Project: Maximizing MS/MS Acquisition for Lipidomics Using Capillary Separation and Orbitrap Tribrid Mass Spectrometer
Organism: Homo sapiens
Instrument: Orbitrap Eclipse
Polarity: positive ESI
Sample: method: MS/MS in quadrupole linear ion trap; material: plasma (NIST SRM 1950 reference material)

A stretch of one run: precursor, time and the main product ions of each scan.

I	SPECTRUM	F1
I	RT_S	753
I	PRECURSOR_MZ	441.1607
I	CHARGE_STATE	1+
M/Z,I(rel)
68.9110,8.8
72.9550,5.8
81.0301,13.5
88.9970,8.4
95.0070,10.3
99.0880,51.7
100.0130,23.9
102.1210,33.4
103.0561,8.0
107.0681,7.7
119.0861,100.0
120.0571,74.9
123.1040,49.9
139.0530,9.1
155.9230,7.0
184.2300,11.9
195.0171,6.4
214.8821,7.5
216.1541,49.1
217.0871,7.0
227.9820,6.4
234.1870,6.7
264.7061,7.4
285.0651,16.5
291.2560,8.8
291.8850,7.8
314.8900,6.1
327.2650,6.6
334.6630,8.7
335.1851,57.6
348.0280,5.9
353.1100,30.8
361.3711,15.1
384.7000,6.5
389.2821,7.1
407.0720,6.6
//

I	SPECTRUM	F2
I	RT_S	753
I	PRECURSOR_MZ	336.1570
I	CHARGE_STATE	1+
M/Z,I(rel)
56.9370,4.2
58.0130,2.6
59.9720,2.1
89.0460,2.4
109.1060,2.2
122.0530,2.9
123.1521,13.7
124.0781,27.4
128.9731,2.1
134.1070,2.7
136.0710,100.0
138.9211,2.4
144.9661,2.2
154.8251,2.5
161.9630,6.3
164.0960,2.6
171.1220,2.3
173.1101,3.1
179.1090,2.5
184.1031,2.2
213.1780,2.6
218.1190,2.5
241.9781,6.8
293.9360,2.6
295.1740,12.2
301.1841,2.8
308.0141,2.4
318.1260,3.9
318.6610,2.0
319.1340,4.0
//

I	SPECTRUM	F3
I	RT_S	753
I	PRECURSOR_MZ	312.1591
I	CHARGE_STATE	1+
M/Z,I(rel)
56.9670,5.0
68.9410,10.4
72.9661,5.9
83.0660,2.9
84.0940,4.3
86.0660,7.4
91.0770,5.7
97.0581,2.3
111.9980,34.8
131.0220,3.9
140.9720,9.5
160.9600,8.5
164.0770,6.1
168.9930,26.9
187.0450,2.4
196.9570,10.7
199.0660,21.3
220.9690,9.9
222.0230,18.1
225.1120,4.6
226.0370,7.2
227.1091,100.0
239.0780,9.3
240.0201,23.4
249.1720,6.3
267.2850,2.6
294.2810,3.6
295.0660,3.5
//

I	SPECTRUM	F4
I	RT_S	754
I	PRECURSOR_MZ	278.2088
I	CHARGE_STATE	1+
M/Z,I(rel)
56.9231,81.2
57.9391,39.8
59.8990,67.5
80.9271,24.6
89.0951,12.1
92.9520,10.6
99.0991,9.1
101.0170,9.0
111.9881,14.1
121.0690,10.2
122.0271,11.0
123.0781,14.2
125.0881,12.6
133.0130,21.7
134.0690,26.7
134.8881,8.8
136.9991,19.1
146.0010,11.8
163.0730,10.8
163.8140,11.9
164.1590,12.3
165.0540,39.5
166.0050,21.3
171.0150,16.2
179.9451,11.2
184.0051,11.7
187.0620,13.7
193.0940,11.8
202.1661,10.9
203.1331,9.0
218.1480,22.6
218.9700,16.2
221.0280,28.1
222.1361,100.0
236.2130,57.3
258.1530,13.9
//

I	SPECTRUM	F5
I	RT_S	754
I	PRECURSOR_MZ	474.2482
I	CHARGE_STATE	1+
M/Z,I(rel)
62.0320,2.7
73.0800,9.5
91.0181,7.4
119.0510,70.2
120.0730,4.1
121.0740,2.2
129.0910,2.7
133.0331,6.9
135.0311,7.5
149.0350,54.1
166.9861,41.5
173.1391,2.6
221.0820,78.2
223.1000,4.8
224.9870,94.3
226.9931,15.3
238.2730,3.7
239.0661,100.0
281.0891,20.0
284.8060,3.1
285.2120,3.6
294.7291,3.2
295.1770,75.6
297.1630,6.8
299.0050,82.0
312.9120,10.1
313.2450,2.3
354.8660,5.5
355.1730,6.1
368.7061,2.4
369.0790,69.3
387.1561,3.5
440.9901,2.5
459.2320,4.3
//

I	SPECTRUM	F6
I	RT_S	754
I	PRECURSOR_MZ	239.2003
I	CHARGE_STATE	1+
M/Z,I(rel)
42.9650,9.2
54.9091,14.9
56.9291,50.6
58.9810,8.9
66.9800,12.0
69.0041,31.3
71.0820,11.7
72.9950,38.7
81.1040,20.3
83.0980,19.5
84.9961,16.1
89.1131,38.8
91.0490,73.3
105.0410,44.9
109.0400,24.2
111.0480,12.8
119.0750,23.0
121.0340,24.1
123.0690,46.8
133.0990,23.2
135.0281,8.8
136.9820,24.9
138.9440,9.2
148.9990,11.7
151.0331,12.9
152.9390,9.8
163.1040,10.8
165.1740,23.0
175.0600,14.7
179.0780,16.4
180.9770,9.7
183.0830,18.9
193.1930,27.0
203.0750,10.5
211.0170,8.8
221.1691,100.0
//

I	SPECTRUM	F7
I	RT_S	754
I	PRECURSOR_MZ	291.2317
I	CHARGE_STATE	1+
M/Z,I(rel)
56.9600,13.4
59.0271,5.1
71.0100,4.4
81.0730,4.9
83.9631,3.6
85.0130,7.4
88.9940,2.6
95.0110,7.0
96.9610,2.4
99.1320,3.2
105.1080,8.3
107.1180,3.3
109.1131,5.4
121.0881,100.0
123.0160,7.6
135.1201,3.7
147.0851,3.0
149.0780,3.9
150.9281,2.6
161.0291,4.8
162.9330,3.0
165.0880,4.5
177.0750,2.4
179.0280,3.1
197.0291,37.2
199.1081,2.9
203.0530,2.7
213.0430,7.1
215.1480,2.8
217.0880,2.4
231.0310,3.0
245.1700,4.6
249.0970,2.6
255.1341,4.0
272.8990,4.9
273.2300,7.8
//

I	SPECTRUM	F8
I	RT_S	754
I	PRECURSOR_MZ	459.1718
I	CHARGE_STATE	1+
M/Z,I(rel)
119.0950,100.0
120.0851,4.4
123.1180,2.2
129.0750,3.4
135.0381,16.3
149.0240,4.1
167.0630,3.3
216.1390,2.6
221.0910,3.4
222.0740,2.4
225.0650,4.3
226.0250,3.5
239.1650,2.7
240.0950,4.0
246.0231,5.1
281.2380,2.4
299.0721,3.3
300.0191,4.0
415.1501,2.9
//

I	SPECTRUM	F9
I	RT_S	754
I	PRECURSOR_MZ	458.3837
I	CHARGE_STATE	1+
M/Z,I(rel)
74.0810,3.4
119.0310,100.0
120.0960,38.4
127.0180,7.2
133.0311,6.0
135.0630,2.1
181.0120,2.2
199.0661,3.5
203.2181,2.5
441.3151,2.8
//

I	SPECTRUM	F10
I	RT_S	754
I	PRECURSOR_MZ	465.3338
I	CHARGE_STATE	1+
M/Z,I(rel)
95.0450,24.5
118.9070,42.9
120.9350,38.0
123.1431,45.8
132.9920,66.4
149.0610,44.5
165.0501,20.1
166.9160,19.5
169.0871,39.8
184.8290,20.8
202.0141,41.2
222.8760,38.2
225.0751,18.5
285.0660,33.1
289.1200,26.3
293.2120,37.6
299.2010,19.7
319.3281,20.7
326.1601,18.4
330.8221,21.0
342.2640,18.3
344.1341,32.5
353.4011,19.9
359.7561,19.9
360.1041,41.5
360.7430,17.5
361.1810,66.1
361.7910,100.0
362.1861,59.9
404.9590,41.8
419.3070,27.7
430.5031,25.6
432.0820,74.6
447.2310,88.3
447.9780,35.2
448.3680,18.0
//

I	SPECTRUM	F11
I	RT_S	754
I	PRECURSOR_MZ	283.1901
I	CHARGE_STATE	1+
M/Z,I(rel)
54.9131,11.1
88.0960,38.5
119.0701,3.5
142.0721,100.0
//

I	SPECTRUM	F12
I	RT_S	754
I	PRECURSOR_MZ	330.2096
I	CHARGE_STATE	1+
M/Z,I(rel)
56.9700,9.1
67.0101,8.0
71.9661,4.3
81.0400,8.6
83.0921,5.6
85.1170,10.5
91.0070,100.0
95.1210,15.4
98.9511,22.3
102.0790,5.4
109.0660,6.5
111.1370,6.4
112.9781,5.3
120.9761,4.2
123.0751,12.7
124.9930,3.9
135.0730,4.6
141.1131,3.8
143.0201,4.3
148.9990,49.0
155.0371,4.4
165.0381,7.0
175.1640,7.8
187.1380,6.5
197.0740,4.8
200.9911,3.8
222.9780,7.0
230.9490,4.1
240.0621,5.2
240.8071,9.2
241.1411,18.5
249.0631,9.6
256.1760,3.8
267.0641,7.4
277.2381,12.4
313.1991,4.0
//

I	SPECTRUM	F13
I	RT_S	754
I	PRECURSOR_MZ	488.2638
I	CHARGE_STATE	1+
M/Z,I(rel)
74.0660,65.0
110.9820,2.3
119.0421,100.0
129.1021,3.4
133.0130,2.2
135.0901,20.1
281.0981,4.8
415.2720,8.6
488.2661,7.0
//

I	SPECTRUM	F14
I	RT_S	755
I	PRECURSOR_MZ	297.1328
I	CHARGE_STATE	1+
M/Z,I(rel)
54.9950,3.6
56.9420,9.2
58.9300,3.2
69.0270,8.7
71.0090,4.7
72.9170,5.4
73.9440,3.5
80.9871,9.5
83.0930,3.9
84.0340,2.8
86.9490,5.2
88.0181,5.6
91.0510,3.8
95.0910,4.1
99.0720,10.1
107.1340,5.0
108.1181,5.1
110.9480,2.7
120.9731,2.6
123.0710,6.5
132.9971,81.0
134.0051,100.0
136.1241,4.0
140.9731,2.5
142.0511,3.2
151.0250,2.7
151.9381,2.7
166.0321,3.5
225.9791,8.6
227.0791,8.4
228.0040,9.2
229.9561,2.9
238.1300,4.5
263.1171,3.7
282.1490,5.9
284.0441,5.5
//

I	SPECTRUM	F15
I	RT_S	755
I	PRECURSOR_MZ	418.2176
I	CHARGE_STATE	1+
M/Z,I(rel)
119.1251,100.0
120.0610,86.5
121.0490,25.5
122.1550,3.2
132.9860,4.5
134.9960,5.9
136.0970,2.2
142.0491,5.9
191.0960,3.8
209.1821,3.3
345.0800,2.4
//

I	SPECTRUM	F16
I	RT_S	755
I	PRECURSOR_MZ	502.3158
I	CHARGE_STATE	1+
M/Z,I(rel)
88.1120,100.0
89.0990,25.1
119.0431,18.8
120.0840,8.4
121.0700,6.9
123.0851,5.3
134.9710,5.6
147.1880,3.1
148.9340,4.5
167.0710,2.9
238.9080,2.1
298.9980,14.9
344.9680,4.1
355.0920,2.4
409.1380,4.2
415.1890,5.0
445.3981,2.6
475.1300,2.6
//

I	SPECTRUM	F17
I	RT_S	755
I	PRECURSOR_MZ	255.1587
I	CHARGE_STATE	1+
M/Z,I(rel)
56.9891,78.6
67.0430,13.7
69.0610,50.7
71.0430,42.5
80.9950,39.0
83.0800,51.3
85.0990,21.7
93.0390,18.5
95.0170,45.8
97.0880,40.2
99.0090,17.0
106.9990,16.6
109.1360,48.6
111.0520,21.3
121.0940,28.3
123.1270,26.2
133.0870,16.6
135.1490,38.1
137.1350,27.0
138.9570,20.1
142.1640,13.2
143.1010,15.5
149.1041,20.1
153.1120,14.4
157.0451,40.9
161.0561,16.2
173.0420,24.8
177.2280,18.2
181.0371,22.5
185.1600,16.9
195.0721,64.7
199.0600,100.0
209.1370,17.2
213.0560,21.3
227.1341,26.0
237.1241,49.7
//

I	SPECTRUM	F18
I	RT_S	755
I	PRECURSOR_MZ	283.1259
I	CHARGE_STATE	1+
M/Z,I(rel)
54.9701,10.5
88.0540,34.8
119.0751,2.6
142.0571,100.0
//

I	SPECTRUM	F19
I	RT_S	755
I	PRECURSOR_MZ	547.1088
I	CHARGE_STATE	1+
M/Z,I(rel)
86.0651,2.7
111.0350,3.6
115.0230,13.7
119.0720,76.1
120.0520,29.0
123.0320,5.0
128.9710,4.6
130.1470,7.2
131.9090,3.2
132.9920,100.0
133.9621,3.2
135.1170,3.0
161.8210,2.0
184.1440,2.2
221.7491,2.7
272.9420,2.8
277.1851,4.1
284.2420,2.6
284.9300,2.8
291.8120,2.5
293.1210,2.2
303.7901,2.4
335.0580,2.5
336.0390,2.3
359.0760,2.1
374.7350,2.7
426.0580,2.0
450.1400,2.2
457.0540,2.7
459.1031,2.7
483.1110,2.0
501.1950,4.4
512.1801,5.3
513.2930,2.3
529.1481,13.2
530.4880,2.3
//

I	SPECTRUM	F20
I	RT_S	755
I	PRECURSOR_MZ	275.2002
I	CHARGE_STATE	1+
M/Z,I(rel)
54.9191,2.7
57.0680,8.2
85.0020,5.9
93.0100,2.1
95.0100,8.4
96.9980,2.3
104.9960,100.0
107.0401,5.1
119.1241,5.0
121.0200,3.8
123.1201,2.9
130.9471,2.7
133.1371,4.0
135.1050,3.8
145.1060,2.2
147.0480,3.7
149.0220,3.1
155.1130,2.9
159.0400,3.4
161.1210,2.2
163.1680,4.5
173.0861,5.9
175.0090,12.1
177.1450,2.3
186.9740,3.5
191.1060,5.1
197.0361,55.8
200.9050,3.3
205.1430,3.3
215.1211,6.5
217.1530,4.3
219.1080,7.7
229.1960,4.1
233.0530,2.1
247.1310,2.2
257.0490,16.5
//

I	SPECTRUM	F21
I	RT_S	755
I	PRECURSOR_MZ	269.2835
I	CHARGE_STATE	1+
M/Z,I(rel)
57.0311,15.5
69.0471,19.1
71.0470,6.9
79.0360,2.4
83.0540,12.4
85.0581,7.9
95.1170,12.4
97.0601,7.5
99.0191,100.0
107.1320,6.9
109.0740,16.2
111.1460,7.2
121.1480,9.8
123.1280,11.9
125.1131,3.8
135.0470,5.5
137.1440,9.5
139.1330,2.4
149.0970,6.4
151.0640,3.5
152.9080,2.1
157.0471,2.4
163.1840,3.2
167.1181,2.1
169.1941,2.3
171.0090,2.2
177.0140,3.2
191.1861,2.1
195.1820,2.4
209.1420,10.7
211.0300,3.4
213.0921,4.8
223.0090,2.4
251.1960,5.3
//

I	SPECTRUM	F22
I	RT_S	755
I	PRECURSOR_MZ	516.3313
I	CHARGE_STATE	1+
M/Z,I(rel)
80.9910,8.6
85.1111,13.9
86.0500,9.5
88.0771,11.0
89.0760,5.1
102.0790,100.0
103.0751,39.8
104.0981,34.1
107.0871,8.4
119.1050,45.5
120.0690,15.7
121.0830,7.0
123.0970,10.4
133.0540,4.9
135.1290,8.6
136.0730,7.6
184.0611,13.0
214.0431,5.3
221.0641,9.8
222.0041,6.3
225.0151,11.9
225.7531,5.8
237.1191,4.6
239.1090,8.4
240.0431,5.1
281.2510,7.6
285.7190,4.7
335.3081,6.4
355.9420,7.4
359.1060,6.1
417.0591,6.2
427.1200,5.9
456.3210,5.3
458.2310,4.6
493.9410,5.1
500.4740,6.4
//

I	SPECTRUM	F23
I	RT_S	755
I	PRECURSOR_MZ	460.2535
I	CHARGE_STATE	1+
M/Z,I(rel)
69.0980,2.5
119.0540,100.0
120.0640,3.4
123.1110,2.6
129.0151,2.7
133.0840,3.0
135.0971,18.2
147.0480,2.5
148.9670,4.2
167.0200,3.0
216.0940,4.5
221.0510,2.5
222.1230,3.1
225.0321,4.9
226.0710,3.4
239.0681,3.6
240.0970,3.4
246.0621,2.1
281.0640,2.8
298.8660,2.1
300.1020,3.8
415.1490,2.2
443.1800,2.2
//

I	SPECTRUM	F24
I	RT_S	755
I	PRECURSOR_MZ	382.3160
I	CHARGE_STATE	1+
M/Z,I(rel)
56.9221,47.2
69.0170,8.6
80.9600,19.8
84.0690,12.0
85.1180,10.0
86.0790,8.3
86.9550,12.1
95.0770,16.3
97.0890,10.6
100.9280,27.2
115.1431,23.5
124.1100,31.6
135.9760,10.3
137.9310,100.0
141.8481,9.8
142.9931,11.9
165.0301,8.1
173.0480,27.5
204.8350,8.2
214.1240,12.4
216.9641,17.7
220.1671,10.3
228.0691,7.6
236.9540,7.3
248.0890,19.9
263.1300,8.1
273.0090,7.1
277.2630,8.6
278.9151,7.0
282.1911,8.9
286.1380,10.9
295.1930,7.3
322.1080,14.7
324.7921,9.0
336.3390,12.5
347.1151,20.8
//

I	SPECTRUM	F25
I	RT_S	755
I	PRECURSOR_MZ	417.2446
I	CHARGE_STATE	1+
M/Z,I(rel)
119.0611,100.0
120.0960,64.6
121.0841,17.4
135.0921,3.2
//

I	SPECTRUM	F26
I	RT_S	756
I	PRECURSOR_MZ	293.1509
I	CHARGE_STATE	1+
M/Z,I(rel)
54.9681,4.7
56.9480,10.9
58.9050,8.5
68.9770,5.2
70.9560,5.1
85.1141,4.2
95.0150,16.1
97.0770,7.0
101.0611,49.0
102.1140,10.4
109.0690,5.0
121.0700,8.4
123.0960,100.0
125.1091,3.5
131.1060,3.2
135.1070,3.8
147.1230,5.4
149.0670,13.4
151.0910,3.2
153.0320,3.3
165.1530,3.3
177.1250,3.9
181.0820,3.8
191.0300,3.0
196.9840,12.0
202.0830,6.9
209.1500,3.2
214.9491,3.7
219.1491,9.6
223.1111,3.2
233.2510,3.4
235.2210,3.9
237.1400,9.9
247.0970,7.0
256.9881,4.0
275.2130,9.2
//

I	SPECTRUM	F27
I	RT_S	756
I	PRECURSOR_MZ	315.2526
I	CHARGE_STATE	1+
M/Z,I(rel)
54.9250,44.8
55.9280,11.1
57.0500,55.4
69.0740,14.9
70.9870,24.9
82.0580,10.5
91.0980,88.4
91.9720,39.6
92.9530,30.3
97.0270,42.0
99.0730,13.4
102.1240,15.1
105.0151,13.8
109.0290,28.2
121.0900,44.3
128.9781,13.0
139.0760,100.0
148.9500,89.0
150.0040,39.9
150.9810,31.7
156.9500,12.2
159.0411,14.6
185.1010,35.5
187.1071,72.4
193.1110,15.7
202.1081,10.5
203.0860,95.1
225.0740,25.3
226.0740,70.7
226.9470,9.8
241.0181,10.5
246.0120,11.3
255.0600,11.8
269.0920,14.2
273.1680,9.8
297.1090,24.0
//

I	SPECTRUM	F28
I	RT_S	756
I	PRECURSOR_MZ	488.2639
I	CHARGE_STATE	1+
M/Z,I(rel)
69.0700,3.2
74.0971,57.6
81.0440,2.7
119.1161,100.0
120.1510,41.5
121.0711,2.2
123.0840,5.2
129.0711,2.8
133.0690,5.1
135.0220,17.3
136.0730,9.6
259.1441,2.4
281.1800,6.0
281.8960,2.2
415.1920,2.9
415.5020,2.1
416.1451,4.1
418.9001,3.3
419.2200,4.6
453.2110,2.1
471.2520,8.6
//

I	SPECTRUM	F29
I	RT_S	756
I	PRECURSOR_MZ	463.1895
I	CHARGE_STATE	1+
M/Z,I(rel)
72.9710,15.9
90.9940,16.7
119.0320,4.5
123.0530,2.9
132.9760,5.4
149.0190,14.6
150.1060,3.7
167.0290,10.6
168.0280,5.4
184.1431,3.2
190.9500,5.7
205.0290,3.3
222.9101,2.7
225.0101,7.0
225.8740,4.9
226.9600,3.2
245.0300,2.8
326.1190,3.6
329.1490,6.4
341.1440,7.5
341.8880,9.8
342.2501,6.8
342.9360,3.9
343.3931,3.1
351.1970,4.4
358.7661,20.5
359.2461,30.9
359.9930,100.0
403.4050,4.2
407.0050,3.2
427.1780,3.4
430.0400,43.1
445.0550,4.0
445.3900,5.2
446.0161,8.7
446.3741,5.3
//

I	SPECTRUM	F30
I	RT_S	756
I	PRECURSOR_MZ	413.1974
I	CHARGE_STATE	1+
M/Z,I(rel)
74.0231,2.7
76.0910,2.3
85.0640,3.4
95.0080,2.1
118.8510,3.4
119.1571,100.0
120.1080,63.6
123.0740,2.1
133.0290,7.8
134.1440,3.6
135.0621,5.4
189.1561,2.0
215.2450,2.6
243.1780,2.6
321.2821,2.1
339.1760,4.0
361.3061,2.5
//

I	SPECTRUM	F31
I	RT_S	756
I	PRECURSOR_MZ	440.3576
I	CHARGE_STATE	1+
M/Z,I(rel)
56.8940,11.4
69.0060,3.6
70.9851,9.3
83.0280,6.4
85.0190,8.5
87.0200,4.2
89.1100,38.8
100.1380,9.4
104.0300,21.7
107.1290,5.5
119.1171,100.0
119.9980,11.5
121.0070,4.1
123.1141,6.0
124.0840,7.9
128.0020,5.1
130.8930,5.5
133.1040,25.6
134.9870,6.3
151.0330,5.1
177.0630,3.7
184.0650,50.3
193.2290,6.2
195.1670,6.6
226.2200,6.7
239.0840,7.2
256.2650,3.6
260.2771,3.8
299.2480,5.5
307.0911,6.2
340.3141,6.6
344.9550,5.4
380.1290,7.1
405.1170,5.0
422.2281,16.9
423.2950,10.1
//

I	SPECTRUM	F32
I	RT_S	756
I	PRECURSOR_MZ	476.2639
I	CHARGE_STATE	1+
M/Z,I(rel)
73.0521,15.1
91.0530,7.2
119.0730,52.9
120.1130,5.1
133.0710,6.8
134.9791,7.6
148.9200,56.6
166.9991,40.9
221.1030,72.1
221.8191,2.3
225.0150,83.0
227.0260,10.3
238.9570,100.0
281.0800,18.9
284.8540,3.3
295.0540,69.2
299.0410,91.5
313.1560,7.8
355.0161,11.4
369.0920,72.3
387.0280,3.8
441.4230,2.0
459.3240,2.4
//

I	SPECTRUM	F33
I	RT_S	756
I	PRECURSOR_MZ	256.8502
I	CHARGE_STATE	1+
M/Z,I(rel)
57.0231,25.1
68.9841,14.6
80.0361,15.7
80.9920,22.8
83.9460,13.5
84.9781,16.3
90.9791,23.0
95.0510,33.2
96.9431,13.3
102.0850,21.7
108.0061,100.0
109.1300,31.8
111.0471,19.2
121.1410,25.1
122.1241,37.8
123.1320,27.7
125.1010,11.6
131.0970,16.6
134.9901,14.1
135.9610,67.3
137.1450,10.0
141.0011,24.1
144.8590,10.6
157.1991,12.0
159.0881,15.7
163.0171,19.9
173.1380,10.0
183.1440,34.4
189.2121,12.5
193.2190,14.5
199.2040,25.9
201.1800,17.1
202.1030,13.8
211.1860,24.8
229.2110,28.1
238.9091,38.8
//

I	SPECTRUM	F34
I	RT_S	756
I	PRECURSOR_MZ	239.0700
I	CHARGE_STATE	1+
M/Z,I(rel)
54.9990,5.2
56.9561,23.5
59.0520,4.1
67.0400,4.0
68.9761,8.7
70.9830,5.1
73.0250,13.5
81.0481,11.3
83.0340,10.1
85.1210,5.2
89.0981,12.0
91.0311,25.7
93.0550,5.5
95.0351,15.8
104.9890,12.8
109.1130,15.5
110.9210,4.3
119.0770,9.5
121.0770,5.8
122.9830,18.2
133.0710,12.0
137.0520,11.3
141.0270,3.3
146.9061,5.0
149.0750,4.3
152.9590,3.7
161.0320,5.0
163.0230,5.4
165.0381,9.8
180.9680,3.5
183.0891,6.6
193.1781,12.4
197.2370,6.9
211.0690,5.9
221.1150,46.8
239.0661,100.0
//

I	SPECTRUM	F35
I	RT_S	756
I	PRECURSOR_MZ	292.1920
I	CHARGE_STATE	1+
M/Z,I(rel)
54.9530,3.6
56.9341,26.2
80.8900,5.2
83.9660,4.4
85.0470,6.2
89.0160,8.6
95.1191,5.8
99.0001,4.2
101.9691,7.9
105.0400,7.2
106.0130,3.6
107.0580,5.1
109.0230,3.3
119.9611,5.9
121.0680,100.0
121.9790,58.5
122.8561,4.3
136.1020,4.4
143.0270,3.4
145.1561,11.3
149.0080,3.6
151.0190,4.6
164.0790,6.2
175.9711,3.4
180.0610,3.5
189.7900,3.5
192.9600,3.7
197.0780,25.3
198.0250,67.3
202.1550,6.2
214.0471,4.5
232.0030,3.7
234.0581,3.3
255.9420,3.6
256.2920,4.7
274.0630,8.1
//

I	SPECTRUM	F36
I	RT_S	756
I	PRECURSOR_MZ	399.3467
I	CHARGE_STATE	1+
M/Z,I(rel)
56.9070,8.6
57.9621,2.8
71.0980,6.1
85.0790,4.2
88.0051,8.5
97.1100,2.5
101.0860,7.2
111.0950,10.1
119.1111,100.0
120.0920,60.5
129.1261,3.2
130.0350,2.1
132.9960,4.2
135.0360,5.9
147.0051,3.1
161.1501,2.3
199.1500,4.4
213.1001,4.7
214.0560,3.6
215.0060,4.4
221.2090,2.6
240.8911,2.0
259.1330,2.2
277.1970,3.0
300.1601,3.3
347.1750,2.9
365.3330,3.2
382.2720,3.0
//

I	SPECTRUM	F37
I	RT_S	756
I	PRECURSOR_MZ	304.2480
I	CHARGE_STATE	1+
M/Z,I(rel)
54.9500,6.4
57.0301,6.8
57.9550,24.2
68.9770,37.4
70.9440,3.8
72.8960,3.3
74.0381,2.8
80.9600,9.0
84.0600,3.2
85.0661,5.1
88.0160,4.0
90.9950,78.2
99.0580,17.6
111.1340,100.0
113.0400,15.2
117.0641,3.4
122.1140,3.8
122.9800,3.2
136.0991,2.4
143.1021,2.7
148.0130,3.4
152.9171,2.6
159.2081,2.4
160.0821,3.0
197.1321,2.9
197.9221,2.4
202.2530,3.2
205.0120,2.6
212.2320,82.3
214.9620,9.6
216.1160,4.1
231.0150,2.6
233.1430,2.6
256.2821,3.0
286.2661,3.9
287.1950,3.1
//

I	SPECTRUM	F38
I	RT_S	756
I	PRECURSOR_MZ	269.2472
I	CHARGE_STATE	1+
M/Z,I(rel)
45.9171,4.3
55.0350,42.4
55.9880,5.4
56.9710,25.3
69.0200,11.1
69.9790,6.8
70.9940,14.4
81.0750,10.9
81.9580,5.4
83.0540,14.4
83.9830,5.3
85.0120,5.1
88.0100,4.7
91.0190,9.6
94.9620,10.8
95.9300,8.0
97.0660,6.2
99.0330,100.0
99.9191,48.1
107.0980,4.9
108.8600,10.6
110.0160,4.4
110.9951,8.4
117.1440,4.5
119.1340,35.4
121.1320,4.9
122.0451,4.4
123.1670,9.8
126.0040,4.5
151.0520,4.9
157.0320,5.5
158.1501,12.0
210.1830,8.7
214.2251,4.7
235.2550,9.1
252.2960,8.1
//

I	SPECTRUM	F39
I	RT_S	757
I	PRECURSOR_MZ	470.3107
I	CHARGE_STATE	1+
M/Z,I(rel)
68.9661,15.0
82.0381,14.9
86.9370,16.1
88.9830,15.1
98.9381,17.4
100.0380,29.3
102.0370,15.8
123.0500,25.4
132.9871,32.3
137.9900,22.3
142.0700,100.0
155.8980,33.2
163.0460,22.8
165.1790,20.9
182.9941,23.4
184.0391,12.4
195.1620,14.7
248.7830,15.9
297.0110,25.1
297.9150,17.0
298.2590,16.5
302.0660,26.3
303.1830,22.7
322.2010,21.8
330.1720,18.4
331.0820,15.3
370.0940,47.5
370.4230,28.3
381.4680,16.4
392.0240,26.5
399.3870,16.2
434.0760,18.0
435.2880,12.1
452.1171,21.6
452.5230,12.8
453.2041,18.7
//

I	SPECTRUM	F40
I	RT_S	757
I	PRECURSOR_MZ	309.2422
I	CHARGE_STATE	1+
M/Z,I(rel)
54.9920,4.3
58.9950,100.0
66.9531,3.6
69.0500,5.7
70.9580,3.7
81.0280,8.4
83.0670,8.6
84.0530,5.0
93.0700,4.2
95.0670,6.9
99.0770,4.5
101.0660,3.6
106.9380,5.6
111.0870,5.3
117.0420,9.9
123.0100,61.7
124.9531,3.9
133.0670,6.2
135.0160,5.7
137.1280,7.2
142.9920,3.9
145.0160,7.2
149.0750,6.1
151.0030,5.2
165.0211,4.8
175.0680,4.3
184.0320,4.1
185.0861,4.2
202.0570,6.4
207.0820,14.5
213.1580,7.4
221.0630,6.9
249.1030,6.3
263.1431,5.3
273.1770,6.1
291.1960,14.3
//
